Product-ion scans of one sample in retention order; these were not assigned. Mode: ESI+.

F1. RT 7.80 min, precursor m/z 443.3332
443.3351=999
284.2611=205
340.3152=165
341.3258=153
144.0840=130
200.1480=126
345.2428=124
155.1452=122
300.3004=120
183.1349=118
359.2362=118
235.1285=114
291.0004=108
405.1858=108
106.0785=101
161.1293=93
133.0854=91
156.9455=89
270.2450=89
290.0855=89
424.4068=89
441.4047=81
290.1600=79
336.9386=77
319.1474=75
338.1109=75
366.3505=75
342.3311=74

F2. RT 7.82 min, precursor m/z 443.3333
443.3362=999
283.2649=374
340.3175=196
202.1043=145
108.0406=140
100.9339=134
109.0990=134
252.0528=132
104.0349=128
133.0623=128
102.0955=125
249.9962=121
342.3493=113
341.3275=111
313.2935=108
388.0997=108
136.1179=98
232.1718=94
151.1037=91
184.0748=91
435.4525=91
205.0711=87
330.0882=83
228.1159=81
406.3026=79
321.2351=77
441.3990=74
306.3344=72

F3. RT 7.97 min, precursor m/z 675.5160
321.2378=999
322.2444=321
377.2664=279
378.2632=230
184.0762=185
319.2756=143
337.2133=136
291.1499=127
325.2671=123
323.2447=119
95.0395=110
362.2721=110
618.9424=108
165.1001=107
61.0737=103
229.1532=103
323.2196=103
205.0401=101
214.1131=99
323.2911=99
488.4613=99
189.0955=97
458.2899=95
481.2087=95
265.0711=94
322.2960=94
265.2524=92
320.2205=88

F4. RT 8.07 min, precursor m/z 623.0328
623.0311=999
540.0065=600
455.9836=259
475.9947=236
416.9539=233
393.9736=224
443.0057=224
558.0183=219
541.0049=210
184.9497=198
250.9717=198
264.2747=192
195.1457=189
309.9496=186
371.9746=186
246.9476=184
290.9326=178
248.9760=169
373.9495=163
477.9959=163
494.0077=160
229.9210=157
311.9476=157
206.9743=154
344.2574=151
619.4265=151
289.9332=149
323.2157=149

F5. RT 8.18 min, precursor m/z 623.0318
623.0334=999
540.0050=815
558.0161=679
264.2692=664
477.9932=537
282.2766=481
329.9594=476
333.9448=382
353.9811=372
287.9443=339
510.2839=335
265.2685=330
393.9709=321
173.0187=311
349.9857=306
494.0035=306
184.0750=297
207.0860=297
109.1053=292
201.0152=287
621.4123=287
104.1080=283
457.9839=283
473.0974=283
409.1355=278
501.4050=278
319.8653=273
171.9510=269

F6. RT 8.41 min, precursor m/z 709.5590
353.2680=999
379.2801=809
354.2662=283
380.2865=241
378.3348=137
377.3040=80
381.2873=79
345.1950=60
317.2576=57
251.0821=55
313.2728=54
407.0808=50
257.0323=50
355.2736=48
377.2683=47
380.3354=47
313.1004=46
478.3739=46
353.3493=45
333.9316=44
341.6953=44
353.0094=44
706.5665=42
191.9324=42
379.8154=41
380.2301=40
382.8549=40
565.5580=40

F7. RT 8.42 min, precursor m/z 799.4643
353.2664=999
184.0749=504
138.9071=110
140.9055=109
354.2668=94
191.1017=80
467.2673=80
186.0761=79
313.2763=77
104.1049=76
631.3774=76
125.0002=74
472.2200=74
142.9463=72
345.1876=70
471.2277=70
195.0126=67
494.3835=67
666.0864=66
471.3119=65
465.4282=64
239.2708=62
355.2688=61
244.1413=60
661.7021=59
262.1470=57
357.4001=57
781.6325=57

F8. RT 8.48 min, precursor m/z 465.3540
465.3538=999
368.3468=277
353.2298=159
311.2874=150
463.2739=115
102.0951=111
463.3601=107
173.1650=105
151.1478=100
171.1385=94
186.9420=94
166.9850=92
199.1508=90
140.0703=89
339.2265=87
412.3716=81
151.1013=78
181.8056=66
162.0819=65
186.9610=63
295.2237=61
313.3041=61
183.0891=59
340.7660=59
184.9497=50
375.2151=50
354.2426=46
404.2538=42

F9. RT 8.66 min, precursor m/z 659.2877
659.2865=999
583.2488=192
95.0840=133
582.2551=127
645.4201=118
657.6483=118
211.0928=116
639.3893=112
252.2614=110
219.1010=108
555.2853=106
519.3812=101
313.2657=97
381.1453=92
136.0439=88
446.4686=88
601.3494=88
176.0176=84
239.1324=84
336.7491=84
373.1659=84
284.1475=80
416.1629=80
508.3727=80
495.2615=78
215.1147=77
259.1559=77
628.2693=77

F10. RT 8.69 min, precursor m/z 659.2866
659.2845=999
186.1140=121
127.1136=112
300.9138=112
547.1737=112
495.2897=109
264.2592=105
594.4470=100
326.8173=97
135.1249=95
136.0623=95
361.1489=92
383.1425=86
401.2213=86
338.0305=85
237.1659=80
291.2480=80
61.0814=78
339.2047=76
332.9586=74
244.0666=73
383.3332=71
551.3353=69
583.2556=69
654.9082=69
656.3588=69
657.5016=69
345.2982=67

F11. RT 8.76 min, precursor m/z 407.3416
407.3431=999
184.0753=203
182.0830=181
100.0533=96
246.0147=96
147.8788=95
285.1269=95
230.0327=85
117.0908=84
334.1715=79
147.0677=74
293.1988=72
264.2661=71
315.1792=71
271.9897=69
304.2578=69
209.1163=68
265.2676=68
290.2179=68
319.0056=65
125.0003=64
322.2982=58
118.9805=54
379.1573=54
265.1779=47
190.1686=38

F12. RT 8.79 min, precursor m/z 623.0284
623.0237=999
264.2657=961
283.2588=599
477.9798=457
201.8841=447
393.9668=447
455.9888=438
282.2850=424
540.0074=414
253.2726=366
415.9696=347
107.0923=324
293.2087=319
133.0900=304
349.9532=304
574.3491=304
105.9823=290
353.9584=290
605.6024=290
247.9295=286
275.2843=286
395.9558=267
95.0859=262
186.0950=262
452.3469=262
620.1837=257
169.0438=252
456.9868=252

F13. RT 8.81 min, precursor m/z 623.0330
623.0289=999
540.0037=996
264.2672=450
558.0155=385
475.9886=377
477.9830=320
455.9816=275
416.9498=218
621.4214=218
283.2574=210
389.3541=196
428.6805=186
282.1437=167
197.1948=164
587.5751=161
204.9704=159
252.2613=156
289.9399=156
291.9370=156
456.0113=156
99.9975=153
265.2650=153
98.9922=151
483.2510=151
443.4283=148
183.9697=145
263.2616=145
328.9770=145

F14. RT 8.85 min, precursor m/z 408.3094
184.0776=999
250.1838=859
125.0010=719
264.2664=719
145.0307=630
136.0742=490
86.0962=433
406.3397=426
115.0521=414
122.0553=414
182.0822=414
191.1404=375
144.9924=356
178.1221=337
183.0948=331
185.0123=331
192.1378=331
293.2024=318
94.0287=305
356.1991=293
236.1725=286
320.1822=274
180.0093=267
274.1942=261
406.3758=261
406.7205=261
329.1832=255
164.1030=242

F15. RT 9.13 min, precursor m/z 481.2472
481.2470=999
170.0248=191
235.0949=160
334.1748=151
185.1336=136
275.0765=127
443.2902=125
237.1169=120
479.4269=113
158.9741=107
211.0234=107
405.2057=105
235.0478=100
251.1228=100
243.1358=98
391.2942=98
416.2398=98
326.2888=93
327.2954=93
479.3697=89
425.1841=87
478.1910=87
107.0882=85
268.2976=85
376.7994=85
155.0388=82
440.3237=82
159.1220=80

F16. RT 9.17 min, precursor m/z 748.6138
184.0730=999
605.5469=321
184.0952=176
606.5507=176
193.0992=119
245.0854=118
541.9742=108
603.5441=107
247.0479=104
564.2686=104
325.2779=102
605.6520=96
95.0857=94
259.0441=94
337.2748=92
89.0632=89
253.2603=86
609.5425=86
250.2576=83
287.1916=83
431.2531=83
413.2809=82
342.3278=81
658.1331=81
125.0036=79
746.6987=79
319.2365=78
382.3030=78

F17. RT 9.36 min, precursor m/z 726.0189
685.4345=999
215.1463=721
184.0718=597
175.1345=504
186.1243=495
117.0927=475
244.1620=368
331.2092=333
686.4383=333
233.1786=252
144.0936=220
666.4764=214
224.1762=209
186.1521=197
370.2877=197
608.5561=197
583.7510=194
685.5265=194
149.1481=191
602.5248=188
664.4509=188
176.1363=182
451.3246=182
538.5040=182
99.0848=180
723.4852=180
157.1075=177
158.9892=177

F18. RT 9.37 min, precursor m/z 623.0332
540.0063=999
264.2708=800
623.0279=679
265.2673=394
558.0211=323
282.2733=282
413.9839=250
239.0986=238
123.9954=226
373.9677=226
116.0692=220
248.9887=206
575.6341=200
395.1891=197
139.1193=194
477.9842=194
282.1774=191
311.2846=191
230.0116=176
288.2030=176
383.2284=173
537.3793=173
184.0723=171
608.9094=171
621.3557=171
227.0743=165
414.9555=165
487.3898=165

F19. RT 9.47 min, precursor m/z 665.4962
665.4977=999
264.2731=426
495.2668=280
313.2733=239
551.3320=235
663.4777=216
552.3409=195
496.2646=163
439.1966=156
353.2333=148
280.2710=146
161.1322=133
282.2900=133
607.3759=131
370.6901=130
368.3439=128
265.2755=120
496.0034=120
253.2732=118
276.1266=113
283.2808=113
292.2809=113
565.4125=113
591.4570=113
279.1108=109
263.2396=107
296.2979=103
368.2867=103

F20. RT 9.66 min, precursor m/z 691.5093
691.5143=999
551.5014=210
689.4909=184
183.1133=179
617.3799=141
97.1027=138
211.0909=136
409.2589=134
111.1202=128
173.1180=125
186.0815=125
159.0694=121
554.4422=121
113.0627=119
437.3422=119
163.1441=115
93.0711=113
425.3984=113
507.3735=113
475.2830=110
362.2793=108
83.0868=106
115.9663=104
184.0787=104
203.0976=102
349.2099=102
353.2310=102
242.2749=99

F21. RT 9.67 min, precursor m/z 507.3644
507.3630=999
244.1070=168
313.2799=161
86.0930=152
463.3483=144
487.3895=135
286.2321=133
164.1511=131
311.2950=124
313.3395=122
340.3333=122
96.0595=120
504.2794=120
292.0832=118
505.2847=118
177.1137=115
406.3711=115
132.0806=113
180.1771=113
367.3175=113
215.0913=111
462.3155=111
406.8040=107
201.0856=104
352.0724=104
81.0681=102
218.1750=102
252.0183=102

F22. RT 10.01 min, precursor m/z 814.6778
184.0732=999
264.2704=143
616.5934=130
617.5986=116
265.2721=70
252.2654=66
619.6266=64
635.5991=61
185.0759=57
712.6606=55
108.0902=54
282.2906=53
633.5795=52
373.3460=47
267.2686=45
673.5300=44
322.2835=43
120.9638=41
602.6461=41
632.6260=41
702.3555=40
125.0956=40
235.1405=40
337.3691=40
399.1779=40
675.6134=39
643.5264=38
798.6672=38

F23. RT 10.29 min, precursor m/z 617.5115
617.5046=999
313.2718=503
615.5789=444
558.0071=358
540.0029=279
437.2838=263
552.4125=263
203.1060=256
352.9406=256
112.1241=252
305.2430=252
297.3040=244
355.3697=244
303.3116=236
329.9547=236
333.2125=236
250.1063=224
347.0734=224
287.9564=220
354.9276=216
615.4146=216
353.3508=208
338.3411=205
572.4853=205
113.9967=201
144.0816=197
228.7408=197
315.2635=197

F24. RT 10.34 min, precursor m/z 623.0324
264.2670=999
623.0322=514
399.1303=253
558.0154=216
540.0090=200
621.3744=200
511.2573=172
393.9655=166
283.2767=152
391.9706=152
620.4266=152
331.9536=146
450.9019=146
476.0005=144
282.2776=135
334.9491=135
354.9537=134
433.9895=134
265.2720=131
269.9410=131
295.7943=131
354.4334=131
455.1969=131
496.0197=131
268.0533=127
337.3509=127
337.7928=127
363.1991=127

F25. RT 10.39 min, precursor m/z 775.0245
260.1620=999
87.0436=404
200.1212=328
203.1272=287
175.1353=269
287.6864=245
229.1451=229
262.1687=220
145.0885=208
772.5903=192
79.0617=174
771.6543=174
261.7509=170
258.1569=164
230.1438=158
184.0730=152
233.1704=140
184.2069=131
131.0294=129
189.1143=129
173.1205=125
351.2482=125
184.1071=123
514.8420=123
663.5483=121
264.1717=117
633.5811=117
115.0774=115

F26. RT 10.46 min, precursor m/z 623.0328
623.0300=999
540.0067=607
264.2702=501
477.9949=306
265.2743=276
621.4052=255
413.9719=253
620.3734=250
252.2676=233
541.0059=220
415.9634=217
393.9784=215
289.9399=192
620.4119=187
180.9810=177
395.9715=169
558.0452=167
478.9954=162
573.3560=152
130.0982=149
282.2741=149
433.9730=149
249.9272=147
603.3980=144
619.4235=142
229.9932=139
292.9193=139
403.3631=139

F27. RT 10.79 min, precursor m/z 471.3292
471.3301=999
341.2029=124
321.1819=105
284.2479=99
469.3148=99
171.1048=94
423.2732=94
215.1467=86
336.8036=86
142.9386=67
232.2053=67
286.2051=65
469.3885=55

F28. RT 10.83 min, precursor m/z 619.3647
619.3696=999
264.2696=553
616.5743=325
540.0046=277
263.2452=257
85.1047=221
604.5982=215
617.4555=208
89.0517=205
217.1484=205
563.4603=199
285.2808=192
617.3867=192
617.5095=189
208.1082=185
295.2645=182
394.4025=172
380.3177=163
573.5938=160
218.9948=150
341.3275=150
255.2408=143
602.5894=143
601.5680=140
357.3057=137
409.7075=137
573.5461=137
584.5718=137

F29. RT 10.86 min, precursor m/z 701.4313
701.4260=999
184.0735=700
641.5213=123
185.0740=119
252.2674=117
645.3739=106
185.0956=104
643.5116=98
95.0848=89
87.0466=85
200.1225=85
339.2886=85
117.0938=83
138.1127=82
80.9473=74
218.9860=74
698.4413=73
642.5491=72
86.0994=70
264.2708=70
375.2458=70
520.5092=70
642.5138=69
684.5110=69
260.1646=68
341.1953=67
358.3511=67
645.5405=67

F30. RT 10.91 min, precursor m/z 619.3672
619.3644=999
264.2675=563
616.5845=511
313.1853=451
475.9982=428
314.1800=413
573.3534=330
293.1343=274
571.7971=274
553.3863=267
354.9321=248
109.1013=244
322.3092=229
617.3889=229
308.9395=225
168.1743=218
283.2472=214
576.5507=210
242.2877=207
476.0296=207
193.1159=203
132.0374=199
250.9343=199
232.9909=195
315.8751=195
558.0250=188
363.2113=184
562.2403=184

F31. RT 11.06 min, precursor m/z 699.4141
699.4114=999
184.0734=154
166.0992=92
80.9501=91
643.5345=68
644.5408=67
134.0685=55
687.6817=49
697.5062=45
311.2875=45
233.0752=42
206.8997=41
457.5317=41
583.2363=40
364.3097=40
120.9747=39
675.4500=39
111.1159=38
476.4923=38
599.4780=37
191.1783=35
534.3182=35
181.9663=35
576.4952=34
622.3590=34
641.5032=34
320.7719=33
379.2394=33

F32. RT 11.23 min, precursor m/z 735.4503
735.4509=999
184.0712=520
615.4997=283
616.5085=194
125.0002=153
244.1787=150
106.9670=146
164.0138=130
597.4843=130
732.5770=130
341.3062=125
361.8070=125
406.3394=116
612.4858=114
638.5557=112
732.5286=110
140.9754=107
498.2721=107
205.1227=105
428.9569=105
592.5253=105
182.9925=103
731.5121=103
203.1290=100
617.5170=100
683.6286=100
97.0715=98
453.0242=98

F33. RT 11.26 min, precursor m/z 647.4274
264.2716=999
262.2526=303
252.2682=300
591.3604=214
479.2359=195
645.5222=192
592.3643=190
116.8717=163
296.2534=163
184.0564=155
283.2818=155
284.2887=153
196.0719=140
368.4240=140
614.6086=137
303.3054=134
452.2887=134
606.4209=134
628.5992=132
640.1547=132
535.3589=129
338.2432=127
593.3632=127
645.4893=127
133.9769=124
282.2780=124
282.3147=124
592.4580=124

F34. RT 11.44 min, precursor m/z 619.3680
619.3674=999
540.0045=393
515.3251=313
573.3490=297
558.0223=274
477.9912=233
80.9499=207
568.2080=195
541.0345=191
617.4551=191
324.2493=188
554.9477=188
252.2644=185
381.3042=185
243.2133=182
265.2747=182
289.9399=182
616.4847=175
257.0002=172
264.2751=169
414.9551=169
283.2935=166
412.3313=166
616.5725=166
487.3191=160
575.4094=160
365.2288=156
500.5414=156

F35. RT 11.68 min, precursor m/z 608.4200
608.4187=999
264.2737=142
606.5414=123
606.4102=106
125.1292=105
381.7786=105
494.9189=98
591.4952=98
87.0431=96
283.2705=96
203.1290=94
310.2651=94
377.2941=93
291.9612=89
476.2767=89
604.4005=86
409.3741=82
471.0678=82
225.0493=81
303.2602=81
476.9623=81
590.5480=81
606.4803=81
247.1261=79
214.1131=74
280.2675=74
293.2261=72
545.1398=72

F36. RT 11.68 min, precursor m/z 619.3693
619.3688=999
264.2758=283
175.0381=148
252.2727=140
489.3757=138
363.2458=136
573.3640=132
297.2702=128
386.9227=124
457.2736=124
355.2841=122
373.2392=122
174.0427=120
540.0210=120
309.2820=118
515.2990=118
221.1805=116
616.5798=116
226.9559=114
393.9693=114
505.3301=114
175.1380=106
227.1896=106
290.9194=106
168.0788=102
181.1097=102
393.2949=102
549.2922=100

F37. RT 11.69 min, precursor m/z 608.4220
608.4210=999
299.3099=74
300.3563=65
475.2887=64
264.2689=62
606.3880=62
169.1244=60
274.2702=60
343.2263=60
213.0066=59
258.8206=59
283.2709=59
573.0532=59
293.2061=58
249.9562=57
165.1182=55
476.3771=55
420.0782=52
104.9048=50
240.0930=50
415.0373=50
305.1571=48
590.0126=48
309.2789=47
536.6663=47
428.4184=46
437.1813=44
343.0496=42

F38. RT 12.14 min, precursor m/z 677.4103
677.4131=999
292.2989=260
674.6588=223
652.9487=205
475.0249=181
249.1369=178
614.3091=178
87.0433=175
565.5694=169
616.4097=169
619.5147=157
338.2329=151
328.3477=145
661.4333=145
407.2707=139
675.2933=139
260.1626=133
421.2202=133
589.3569=133
615.4822=133
641.3131=133
674.4980=133
252.2718=130
345.2368=127
482.8860=127
495.2703=124
617.9999=124
216.9181=121

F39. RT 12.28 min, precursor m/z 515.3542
515.3527=999
256.2651=235
513.4348=174
162.9971=160
283.2706=141
513.5167=131
314.8055=129
512.5321=129
257.2716=121
97.1028=113
283.2940=108
285.8055=108
284.2684=102
122.0685=98
431.2326=98
320.0256=96
243.1207=88
258.1491=88
431.8603=88
399.2384=86
158.1234=84
363.8290=84
469.3135=84
388.3552=82
395.1618=76
498.4365=76
186.8907=74
251.0099=74

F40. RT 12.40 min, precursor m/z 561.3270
561.3270=999
559.3798=441
310.3156=151
524.4950=136
125.0246=123
516.3174=118
425.0627=116
503.2945=116
473.1407=112
557.5972=112
411.3313=109
537.3793=107
242.2751=99
278.1216=99
239.1602=97
270.0263=96
212.2439=92
309.3202=92
437.1971=90
282.2791=86
313.2060=85
519.3270=85
515.3120=81
354.2767=77
489.2919=77
503.1738=77
269.0016=72
395.2326=72

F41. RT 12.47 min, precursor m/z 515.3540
515.3551=999
256.2661=174
85.0297=134
369.2177=118
312.3097=111
177.0928=109
453.9640=109
469.3145=102
300.1595=98
318.7928=98
395.0076=98
426.7941=98
471.2792=98
280.8694=95
490.7971=95
291.8967=93
210.0891=91
475.2880=91
388.0183=90
471.7842=90
512.5104=90
337.8263=88
334.3824=86
206.9002=84
246.0647=84
265.9231=84
467.9880=84
262.8557=82

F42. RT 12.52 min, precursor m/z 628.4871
560.5001=999
561.5055=384
191.1042=136
562.5070=136
350.3623=107
377.9308=103
561.1885=103
228.9995=96
103.1205=91
242.0954=91
232.2173=89
135.0024=84
365.3628=83
615.3169=83
626.5790=83
264.2655=81
626.7501=81
80.9499=78
561.4428=78
544.2805=74
235.1284=73
226.9579=71
443.1436=71
563.5266=71
488.9616=69
573.5511=69
312.3338=66
321.0286=66

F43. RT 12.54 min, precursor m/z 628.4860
560.5024=999
561.5028=340
562.5136=270
626.6539=96
557.3523=91
415.1088=83
287.0463=82
242.3026=81
350.3398=79
90.9773=75
560.1810=68
563.5428=68
571.1826=68
184.0235=66
103.1245=62
626.5160=61
323.3370=60
585.3989=60
537.8301=59
264.2654=57
367.3553=57
488.2979=57
121.1016=56
213.1191=56
598.8312=56
625.2973=55
283.2599=52
350.1799=51

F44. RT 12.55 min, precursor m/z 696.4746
560.5016=999
561.5068=619
635.5692=161
290.2106=144
233.1664=142
562.5009=142
159.1420=140
341.2982=140
90.9773=131
631.5278=129
87.0411=125
568.8002=125
226.9554=120
576.4968=120
233.0966=116
308.1880=114
261.1627=112
267.1428=112
513.3773=112
640.9729=112
475.2957=110
560.8258=110
693.4377=110
626.7847=107
203.1246=101
532.3124=101
132.1033=97
334.2764=97

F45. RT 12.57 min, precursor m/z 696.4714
560.5000=999
561.5041=304
694.6190=213
539.5919=171
342.3561=167
425.3319=137
264.2683=135
631.4106=129
311.3398=127
542.4955=115
360.3100=111
368.3880=111
562.5016=111
693.4554=109
175.1269=105
221.0822=103
255.1579=100
544.5114=100
565.5707=97
95.0838=96
200.1223=96
133.9809=92
286.1742=88
561.1875=86
521.5793=78
269.8295=76
311.2942=76
203.1255=74

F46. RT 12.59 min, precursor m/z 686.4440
560.4982=999
561.5036=321
562.5456=210
229.1469=160
554.3017=127
437.8868=119
405.3537=115
619.5401=113
503.1866=111
266.8473=99
626.9393=99
363.2902=97
397.0205=97
561.6219=97
641.4665=95
537.4939=92
562.5047=92
104.0106=90
632.5862=90
560.8585=88
260.1615=86
498.2315=84
289.1957=82
571.2209=82
561.0237=80
430.0892=78
117.0907=76
401.2141=74

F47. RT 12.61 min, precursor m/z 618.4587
560.5020=999
561.5059=473
616.5912=204
615.5819=181
181.0825=152
121.0644=148
285.8350=134
294.3225=131
130.1638=127
433.3228=127
393.9762=115
539.9993=115
191.1618=111
405.3414=108
259.0531=106
448.2927=100
573.3725=100
577.5041=98
392.9746=96
571.2964=96
487.3318=94
134.0340=92
421.2263=92
561.3152=92
277.1606=90
544.4935=90
559.6070=88
560.3738=88

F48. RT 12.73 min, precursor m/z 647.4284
264.2660=999
630.6180=412
632.6299=240
265.2685=202
631.6135=198
647.4332=173
614.6182=163
633.6501=155
252.2671=151
628.6215=151
282.3102=135
644.6124=128
264.3135=122
159.9327=120
644.4517=110
151.0767=108
266.2788=102
319.2035=102
242.2775=100
304.2569=92
616.6035=92
645.5397=92
645.5010=90
292.3033=88
132.1008=86
282.2820=86
609.2903=86
633.7639=86

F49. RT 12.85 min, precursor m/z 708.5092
551.3259=999
663.4519=957
607.3926=685
495.2644=627
608.3900=436
664.4546=431
552.3302=305
496.2696=267
639.4953=110
537.4003=97
665.4542=92
708.5050=86
440.2036=83
393.1129=77
184.0704=74
551.2078=74
664.3530=72
634.4674=69
607.4557=68
705.4321=68
706.4890=67
637.7262=65
553.3259=63
446.5103=62
640.4999=62
647.4666=62
90.9773=60
378.2787=60

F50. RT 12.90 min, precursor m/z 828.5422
166.0981=999
165.1125=237
264.2721=116
124.0883=101
686.4391=100
164.1203=97
264.3105=94
92.0345=93
163.1109=93
167.1262=91
233.1693=90
168.0836=81
463.3583=81
783.4773=81
162.1021=80
125.0933=76
633.6109=73
121.1059=71
238.9476=71
631.6207=71
158.8311=70
783.9948=68
299.1403=67
539.3984=67
824.5985=66
167.1004=63
175.1270=63
702.3972=63

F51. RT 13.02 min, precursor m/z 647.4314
264.2685=999
282.2794=414
647.4318=404
247.2480=161
587.5424=159
577.4722=156
262.2664=149
283.2747=144
630.6490=144
216.9205=141
328.3397=141
157.1052=134
255.0605=131
384.7791=129
165.0874=126
341.1961=126
644.6283=121
264.2208=119
340.3632=119
250.2515=117
612.6633=117
645.5961=117
631.6129=114
561.6135=112
252.2682=109
528.5549=109
601.6085=109
645.5548=107

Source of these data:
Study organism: Homo sapiens
Mass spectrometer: maXis
Preparation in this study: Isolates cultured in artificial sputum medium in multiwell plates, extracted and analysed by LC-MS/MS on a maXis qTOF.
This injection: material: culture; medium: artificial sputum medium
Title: CF Strains ASM Media
